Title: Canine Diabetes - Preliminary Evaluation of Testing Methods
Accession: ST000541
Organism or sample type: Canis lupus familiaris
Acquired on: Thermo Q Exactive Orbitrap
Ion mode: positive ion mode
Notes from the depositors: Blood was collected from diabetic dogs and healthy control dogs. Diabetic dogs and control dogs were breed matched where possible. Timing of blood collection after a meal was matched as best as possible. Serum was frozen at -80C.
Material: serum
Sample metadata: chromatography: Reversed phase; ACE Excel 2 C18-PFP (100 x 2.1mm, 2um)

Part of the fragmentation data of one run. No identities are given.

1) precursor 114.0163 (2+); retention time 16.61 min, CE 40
No.	m/z	rel. int.
1	99.0059	100
2	83.0603	80
3	74.0599	51
4	100.0058	46
5	90.0006	45
6	91.0007	36
7	71.0291	20
8	119.9568	15
9	73.0760	12
10	56.0497	11
11	121.9661	10
12	59.1343	9
13	80.0343	9
14	70.9210	9

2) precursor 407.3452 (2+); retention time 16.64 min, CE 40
No.	m/z	rel. int.
1	184.0730	100
2	86.0964	82
3	124.9999	34
4	264.2693	15
5	92.0761	14
6	262.2537	13
7	478.3256	13
8	57.0700	13
9	82.0651	12
10	71.0730	12
11	163.0152	9
12	69.0701	9
13	711.3524	8
14	60.0810	8

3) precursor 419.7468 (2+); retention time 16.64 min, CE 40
No.	m/z	rel. int.
1	86.0965	100
2	478.3266	43
3	184.0732	33
4	163.0159	30
5	124.9997	27
6	71.0731	12
7	131.0002	10
8	140.9847	9
9	189.0070	8
10	98.9844	7
11	157.0157	7
12	71.0858	7
13	155.0011	7
14	175.0627	6

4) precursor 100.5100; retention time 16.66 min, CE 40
No.	m/z	rel. int.
1	60.0447	100
2	59.0607	20

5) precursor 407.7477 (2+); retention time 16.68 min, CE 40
No.	m/z	rel. int.
1	184.0733	100
2	86.0966	55
3	264.2675	28
4	478.3263	26
5	124.9998	26
6	262.2539	12
7	95.0852	9
8	163.0152	8
9	361.2587	7
10	62.6667	6
11	71.0731	6
12	354.1786	6
13	769.1846	5
14	117.5711	5

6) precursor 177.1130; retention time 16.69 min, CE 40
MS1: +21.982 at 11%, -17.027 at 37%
No.	m/z	rel. int.
1	177.1131	100
2	148.0866	75
3	118.0865	52
4	122.8157	48
5	74.7269	42
6	74.5956	40

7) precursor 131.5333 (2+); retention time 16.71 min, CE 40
No.	m/z	rel. int.
1	97.0096	100
2	88.0041	61
3	98.0072	28
4	99.5121	27
5	115.9638	24
6	106.0146	15
7	89.0020	15
8	133.9744	14
9	108.5174	14
10	116.9719	9
11	100.5100	7
12	117.9595	5
13	107.0125	4
14	97.5115	4

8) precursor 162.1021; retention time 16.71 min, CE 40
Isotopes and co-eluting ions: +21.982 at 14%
No.	m/z	rel. int.
1	162.1017	100
2	132.9907	21
3	121.0503	17
4	121.0766	10
5	120.0558	10
6	122.0711	10

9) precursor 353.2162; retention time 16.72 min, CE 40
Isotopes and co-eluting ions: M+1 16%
No.	m/z	rel. int.
1	230.1395	100
2	148.0861	98
3	124.0872	43
4	86.0966	10

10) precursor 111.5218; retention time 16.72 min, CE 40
No.	m/z	rel. int.
1	97.0095	100
2	88.0046	69
3	98.0073	51
4	89.0022	39
5	97.1250	10
6	82.9183	9

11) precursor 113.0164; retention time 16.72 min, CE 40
No.	m/z	rel. int.
1	98.0072	100
2	89.0021	22
3	81.3673	16
4	105.3279	12

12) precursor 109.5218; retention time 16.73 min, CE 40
No.	m/z	rel. int.
1	87.0040	100
2	96.0095	28
3	74.9976	25
4	84.0028	12
5	98.0132	12
6	71.9404	10
7	69.0447	8
8	77.9989	7
9	72.9372	7
10	86.0062	6
11	65.9926	3
12	82.0651	3
13	93.0448	3
14	90.9477	2

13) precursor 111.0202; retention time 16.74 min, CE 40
No.	m/z	rel. int.
1	97.0096	100
2	88.0040	71
3	98.0073	19
4	106.0151	11
5	54.9198	9
6	87.0039	8

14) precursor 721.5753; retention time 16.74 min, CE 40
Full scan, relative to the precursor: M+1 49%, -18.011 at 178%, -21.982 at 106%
No.	m/z	rel. int.
1	184.0733	100
2	721.5759	96
3	86.0963	73
4	397.2734	60
5	570.2093	17
6	124.9998	17
7	617.7308	14
8	85.0550	13
9	179.0128	13

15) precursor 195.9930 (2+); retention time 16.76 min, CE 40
No.	m/z	rel. int.
1	155.9749	100
2	102.9481	62
3	125.9642	33
4	149.9613	33
5	51.9403	29
6	143.9746	24
7	68.9427	20
8	113.9640	18
9	156.9738	17
10	79.9522	17
11	167.9721	17
12	67.3595	15
13	93.4848	14

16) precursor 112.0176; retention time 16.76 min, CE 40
No.	m/z	rel. int.
1	98.0070	100
2	97.0096	34
3	107.9939	24

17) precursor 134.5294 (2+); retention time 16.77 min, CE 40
No.	m/z	rel. int.
1	99.0060	100
2	100.0058	61
3	90.0005	51
4	91.0004	34
5	101.5086	33
6	119.9572	23
7	102.5082	22
8	137.9676	16
9	110.5136	15
10	108.0111	14
11	121.9566	11
12	99.5076	9
13	113.0167	9
14	139.9674	9

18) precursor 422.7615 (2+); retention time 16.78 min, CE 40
No.	m/z	rel. int.
1	86.0964	100
2	506.3603	46
3	124.9998	17
4	184.0734	16
5	92.0834	14
6	163.0152	12
7	95.0857	12
8	189.0040	11
9	191.0020	11
10	108.0552	10
11	717.6588	9
12	60.5844	9
13	157.5817	8
14	67.0541	8

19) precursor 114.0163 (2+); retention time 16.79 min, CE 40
No.	m/z	rel. int.
1	74.0602	100
2	90.0006	52
3	99.0064	48
4	71.0293	40
5	92.0836	28
6	91.0007	16
7	100.0058	15
8	60.0447	13
9	102.5087	12
10	69.5427	12
11	56.2205	11
12	119.1065	10
13	101.5087	10
14	165.8861	10

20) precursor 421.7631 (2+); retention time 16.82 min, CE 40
No.	m/z	rel. int.
1	86.0964	100
2	184.0733	48
3	506.3596	46
4	92.0827	42
5	125.0001	22
6	71.0730	14
7	189.0051	14
8	507.3561	13
9	142.9991	11
10	67.0541	11
11	147.8556	10
12	97.4789	10
13	206.4541	10
14	201.5037	10

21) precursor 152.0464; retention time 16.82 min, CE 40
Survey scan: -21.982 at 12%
No.	m/z	rel. int.
1	97.0095	100
2	88.0042	94
3	115.9637	27
4	98.0071	27
5	111.0201	25
6	89.0020	23
7	133.9743	18
8	116.9718	11
9	106.0145	10
10	112.0177	7
11	117.9593	7
12	138.9797	6
13	78.9988	6
14	100.0142	5

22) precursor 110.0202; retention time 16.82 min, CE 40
No.	m/z	rel. int.
1	97.0094	100
2	87.0041	97
3	88.0043	36
4	96.0095	34
5	74.9978	17
6	59.9661	15
7	75.0716	13

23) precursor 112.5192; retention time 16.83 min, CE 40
No.	m/z	rel. int.
1	98.0071	100
2	89.0018	21
3	88.0044	20
4	67.9475	12
5	73.9611	11
6	96.9603	11

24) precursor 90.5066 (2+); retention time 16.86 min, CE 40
No.	m/z	rel. int.
1	170.2537	100
2	57.8185	96
3	153.1286	92
4	142.9649	90
5	56.9473	86

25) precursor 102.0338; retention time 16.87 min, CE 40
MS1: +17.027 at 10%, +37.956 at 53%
No.	m/z	rel. int.
1	60.0447	100
2	59.0606	13
3	61.0398	5
4	61.0479	5

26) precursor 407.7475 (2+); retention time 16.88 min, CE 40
No.	m/z	rel. int.
1	86.0965	100
2	184.0730	52
3	478.3272	41
4	124.9998	39
5	71.0732	25
6	189.0061	14
7	163.0152	13
8	174.9895	12
9	92.0762	9
10	191.0020	8
11	301.2627	7
12	161.2646	7
13	102.0916	6
14	60.0816	6

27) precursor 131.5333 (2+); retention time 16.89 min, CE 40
No.	m/z	rel. int.
1	97.0096	100
2	88.0041	59
3	99.5121	28
4	98.0072	27
5	115.9638	22
6	108.5174	16
7	89.0021	15
8	106.0146	15
9	133.9745	14
10	100.5100	7
11	116.9720	7
12	111.0201	5
13	117.9593	5
14	138.9799	5

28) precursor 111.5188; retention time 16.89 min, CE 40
No.	m/z	rel. int.
1	97.0095	100
2	88.0044	66
3	98.0072	30
4	89.0021	14

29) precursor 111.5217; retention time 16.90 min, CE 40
No.	m/z	rel. int.
1	97.0096	100
2	88.0041	76
3	98.0073	38
4	89.0021	23
5	107.0124	20

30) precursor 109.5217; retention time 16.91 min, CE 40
No.	m/z	rel. int.
1	87.0040	100
2	74.9977	18
3	96.0095	18
4	84.0030	12
5	98.0138	9
6	69.0449	8
7	65.9924	3
8	86.0063	3
9	72.9372	2
10	71.9403	2
11	77.9987	2
12	93.0446	2
13	82.0651	2

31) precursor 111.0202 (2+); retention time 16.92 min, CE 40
No.	m/z	rel. int.
1	97.0094	100
2	88.0042	88
3	115.9637	22
4	98.0073	19
5	87.0040	16
6	116.9723	12
7	108.6162	11
8	99.5115	11
9	213.9892	10
10	83.7618	10
11	97.5569	10
12	58.8222	10
13	72.9149	9
14	75.3859	9

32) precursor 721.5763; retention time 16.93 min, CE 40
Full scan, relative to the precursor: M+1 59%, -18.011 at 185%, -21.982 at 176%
No.	m/z	rel. int.
1	721.5734	100
2	184.0733	67
3	397.2736	56
4	86.0963	37
5	125.0002	16
6	375.8759	13
7	330.3523	11
8	392.1959	10
9	127.9436	10
10	400.3741	10
11	164.1765	10
12	124.9155	10
13	136.8392	9
14	62.9368	9

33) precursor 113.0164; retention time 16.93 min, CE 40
No.	m/z	rel. int.
1	98.0073	100
2	107.0126	25
3	89.6175	23
4	89.0018	22

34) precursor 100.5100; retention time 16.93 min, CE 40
No.	m/z	rel. int.
1	60.0447	100
2	59.0606	11

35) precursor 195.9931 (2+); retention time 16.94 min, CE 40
No.	m/z	rel. int.
1	155.9750	100
2	125.9648	72
3	102.9482	70
4	149.9616	54
5	131.9741	51
6	143.9746	50
7	138.0674	48
8	301.2531	45
9	58.3037	40
10	92.4695	38

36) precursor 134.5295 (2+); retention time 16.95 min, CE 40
No.	m/z	rel. int.
1	99.0060	100
2	100.0058	65
3	90.0008	63
4	101.5086	46
5	91.0007	37
6	102.5083	27
7	108.0115	20
8	111.5135	19
9	119.9570	19
10	110.5139	18
11	137.9675	15
12	121.9567	12
13	114.0168	10
14	109.0107	9

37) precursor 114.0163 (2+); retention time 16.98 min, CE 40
No.	m/z	rel. int.
1	74.0601	100
2	71.0291	48
3	99.0057	48
4	91.0008	44
5	92.0762	17
6	80.0343	16
7	100.0062	16
8	90.0008	15
9	72.0808	14
10	119.9569	12
11	55.0546	11
12	137.9673	11
13	121.9662	11
14	81.5826	10

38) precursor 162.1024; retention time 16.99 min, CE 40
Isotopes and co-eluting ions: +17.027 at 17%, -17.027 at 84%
No.	m/z	rel. int.
1	162.1017	100
2	132.9907	18
3	120.0560	13
4	134.9861	12
5	114.9802	10
6	147.0790	9
7	73.0965	8
8	66.9939	7
9	79.9313	7

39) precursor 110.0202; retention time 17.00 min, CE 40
No.	m/z	rel. int.
1	87.0041	100
2	97.0096	65
3	88.0041	46
4	96.0095	11
5	93.1241	8
6	77.9079	8

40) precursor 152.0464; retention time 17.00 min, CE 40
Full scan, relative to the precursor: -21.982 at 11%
No.	m/z	rel. int.
1	97.0096	100
2	88.0041	90
3	98.0072	28
4	115.9638	27
5	111.0202	25
6	89.0018	23
7	133.9745	18
8	116.9719	10
9	106.0146	9
10	112.0177	7
11	117.9594	7
12	78.9988	7
13	100.0143	5
14	138.9797	5

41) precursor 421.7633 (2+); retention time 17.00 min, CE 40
No.	m/z	rel. int.
1	86.0965	100
2	184.0735	51
3	506.3609	39
4	125.0001	27
5	163.0152	22
6	757.1874	18
7	71.0729	16
8	504.3412	13
9	757.7774	13
10	131.0014	13
11	67.0545	13
12	134.0399	13
13	157.0162	12
14	540.3677	12

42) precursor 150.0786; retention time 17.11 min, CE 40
No.	m/z	rel. int.
1	67.0291	100
2	68.0326	7

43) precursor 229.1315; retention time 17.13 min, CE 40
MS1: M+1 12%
No.	m/z	rel. int.
1	188.1059	100
2	187.0970	84
3	65.0262	54
4	147.0785	35
5	106.0526	32
6	165.0897	11
7	189.1085	6
8	111.0574	4

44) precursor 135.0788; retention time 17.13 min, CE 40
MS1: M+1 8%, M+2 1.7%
No.	m/z	rel. int.
1	93.0446	100
2	94.0525	64
3	135.0792	28
4	84.0318	8
5	68.0372	7
6	83.0240	4
7	52.0185	2
8	53.0264	2

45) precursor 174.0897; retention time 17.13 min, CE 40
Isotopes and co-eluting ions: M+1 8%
No.	m/z	rel. int.
1	92.0369	100
2	174.0901	55
3	133.0636	32
4	65.0263	23
5	106.0525	14
6	147.0782	9
7	52.0184	5
8	93.0402	2

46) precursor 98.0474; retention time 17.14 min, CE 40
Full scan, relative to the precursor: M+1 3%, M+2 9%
No.	m/z	rel. int.
1	56.0372	100
2	98.0474	11
3	72.0444	5
4	81.0445	4
5	54.0342	2

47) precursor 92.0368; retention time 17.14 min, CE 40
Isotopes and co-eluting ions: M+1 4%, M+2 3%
No.	m/z	rel. int.
1	52.0186	100
2	65.0263	7
3	92.0371	5
4	66.0341	4
5	66.0214	3

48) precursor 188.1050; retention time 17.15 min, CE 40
No.	m/z	rel. int.
1	65.0262	100
2	147.0785	46
3	188.1059	42
4	106.0529	37
5	146.0716	18
6	94.1035	10
7	130.0754	8
8	109.1302	8

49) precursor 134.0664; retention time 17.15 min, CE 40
No.	m/z	rel. int.
1	93.0448	100
2	94.0524	52
3	84.0318	12
4	83.0239	4
5	68.0371	4
6	69.0210	4
7	92.0370	3
8	52.0186	3
9	66.0339	3
10	132.0557	2

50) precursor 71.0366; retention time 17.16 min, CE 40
No.	m/z	rel. int.
1	71.0365	100
2	55.0183	46
3	53.0025	11
4	52.0187	5
5	69.0449	4

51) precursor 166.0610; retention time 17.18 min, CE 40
No.	m/z	rel. int.
1	125.0820	100
2	84.0554	2

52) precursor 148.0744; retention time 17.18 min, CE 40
No.	m/z	rel. int.
1	67.0293	100

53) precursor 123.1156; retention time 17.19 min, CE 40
No.	m/z	rel. int.
1	82.0525	100
2	83.0558	4

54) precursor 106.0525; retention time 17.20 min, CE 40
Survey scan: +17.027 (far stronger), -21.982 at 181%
No.	m/z	rel. int.
1	66.0341	100
2	91.0290	4
3	56.0498	4
4	79.0542	2
5	64.0184	2

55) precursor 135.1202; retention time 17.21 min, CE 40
No.	m/z	rel. int.
1	93.0446	100
2	94.0526	53
3	84.0319	11
4	68.0369	7
5	83.0241	4
6	52.0186	3
7	69.0207	2

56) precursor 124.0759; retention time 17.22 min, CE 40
No.	m/z	rel. int.
1	82.0525	100
2	83.0562	10

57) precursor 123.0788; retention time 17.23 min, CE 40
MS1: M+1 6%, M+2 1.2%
No.	m/z	rel. int.
1	82.0525	100
2	83.0561	3

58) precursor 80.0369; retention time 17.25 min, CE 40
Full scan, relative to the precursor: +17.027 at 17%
No.	m/z	rel. int.
1	54.0341	100
2	80.0369	20
3	53.0264	11
4	52.0186	9
5	53.9977	3

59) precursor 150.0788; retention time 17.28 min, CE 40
No.	m/z	rel. int.
1	67.0292	100
2	68.0327	8

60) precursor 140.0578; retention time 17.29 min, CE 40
No.	m/z	rel. int.
1	140.0584	100
2	81.0210	76
3	58.0290	14
4	69.9922	12
5	98.0713	12

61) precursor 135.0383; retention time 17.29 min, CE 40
No.	m/z	rel. int.
1	93.0446	100
2	94.0525	56
3	84.0319	12
4	68.0371	9
5	83.0238	4

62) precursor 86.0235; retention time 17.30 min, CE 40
No.	m/z	rel. int.
1	85.0395	100

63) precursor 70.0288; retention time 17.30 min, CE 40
No.	m/z	rel. int.
1	70.0288	100
2	55.0180	1

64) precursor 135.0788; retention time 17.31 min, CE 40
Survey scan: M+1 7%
No.	m/z	rel. int.
1	93.0446	100
2	94.0525	59
3	135.0792	23
4	84.0319	12
5	68.0371	9
6	83.0240	4

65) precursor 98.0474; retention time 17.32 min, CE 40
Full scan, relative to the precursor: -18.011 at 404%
No.	m/z	rel. int.
1	56.0372	100
2	98.0474	10
3	69.0448	2
4	58.0288	2

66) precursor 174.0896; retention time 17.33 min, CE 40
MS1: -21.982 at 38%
No.	m/z	rel. int.
1	133.0634	100
2	132.0554	37
3	66.9034	24
4	157.8583	21

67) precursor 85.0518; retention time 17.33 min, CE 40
No.	m/z	rel. int.
1	69.0447	100
2	56.0497	7
3	57.0577	6
4	68.0325	4

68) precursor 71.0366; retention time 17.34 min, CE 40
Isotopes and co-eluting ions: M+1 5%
No.	m/z	rel. int.
1	71.0366	100
2	55.0182	18

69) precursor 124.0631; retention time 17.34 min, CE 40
No.	m/z	rel. int.
1	82.0525	100
2	83.0560	11

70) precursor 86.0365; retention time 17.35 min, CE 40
No.	m/z	rel. int.
1	69.8131	100
2	74.4382	94
3	54.2567	89
4	70.7118	89
5	57.1313	85

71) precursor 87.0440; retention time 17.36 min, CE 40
No.	m/z	rel. int.
1	86.0430	100
2	87.0440	46
3	86.0239	42
4	86.0371	29

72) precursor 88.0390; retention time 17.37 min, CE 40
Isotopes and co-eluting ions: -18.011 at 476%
No.	m/z	rel. int.
1	88.0395	100
2	58.3065	42
3	52.3892	42

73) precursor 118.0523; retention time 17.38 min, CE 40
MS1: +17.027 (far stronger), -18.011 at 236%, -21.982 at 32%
No.	m/z	rel. int.
1	77.0260	100
2	113.1230	28
3	50.9279	25
4	89.1190	23

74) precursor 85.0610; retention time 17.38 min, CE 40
No.	m/z	rel. int.
1	69.0449	100
2	79.7377	6
3	54.4625	5
4	51.6632	5

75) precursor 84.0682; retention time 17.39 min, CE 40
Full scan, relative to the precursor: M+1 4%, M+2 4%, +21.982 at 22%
No.	m/z	rel. int.
1	69.0448	100
2	56.0497	3
3	65.9562	2

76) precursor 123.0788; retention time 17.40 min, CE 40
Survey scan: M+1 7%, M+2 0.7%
No.	m/z	rel. int.
1	82.0525	100
2	83.0560	3

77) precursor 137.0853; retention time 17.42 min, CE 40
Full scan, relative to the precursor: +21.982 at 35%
No.	m/z	rel. int.
1	94.0478	100
2	93.0446	62
3	135.0751	37
4	95.0557	36
5	94.0417	18
6	94.0528	18
7	85.0351	7
8	84.0318	6
9	95.0503	5
10	77.8804	4
11	75.0826	3
12	61.9099	3

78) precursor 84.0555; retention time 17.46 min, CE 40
No.	m/z	rel. int.
1	69.0448	100
2	84.0559	5
3	65.0097	5
4	65.0940	5

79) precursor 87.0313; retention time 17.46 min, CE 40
No.	m/z	rel. int.
1	61.5086	100
2	66.5355	65

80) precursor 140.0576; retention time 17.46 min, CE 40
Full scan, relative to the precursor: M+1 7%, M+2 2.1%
No.	m/z	rel. int.
1	140.0580	100
2	81.0210	83
3	69.9924	7
4	99.0316	6
5	102.9293	3
6	81.0443	3

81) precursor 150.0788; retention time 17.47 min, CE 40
No.	m/z	rel. int.
1	67.0291	100
2	68.0325	7

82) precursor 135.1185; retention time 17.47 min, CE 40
No.	m/z	rel. int.
1	93.0446	100
2	94.0526	51
3	84.0319	12
4	68.0370	9
5	83.0240	4

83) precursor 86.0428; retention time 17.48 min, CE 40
No.	m/z	rel. int.
1	86.0430	100
2	70.0484	17

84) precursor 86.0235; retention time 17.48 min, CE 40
No.	m/z	rel. int.
1	86.0239	100
2	70.0482	84

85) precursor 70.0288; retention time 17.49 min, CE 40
No.	m/z	rel. int.
1	70.0288	100
2	55.0182	2

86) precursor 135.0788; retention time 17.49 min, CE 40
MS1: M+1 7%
No.	m/z	rel. int.
1	93.0448	100
2	94.0527	62
3	135.0792	27
4	84.0317	11
5	68.0372	7
6	83.0240	3

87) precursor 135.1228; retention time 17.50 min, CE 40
No.	m/z	rel. int.
1	93.0446	100
2	94.0525	47
3	84.0318	13
4	83.0239	4
5	68.0370	4
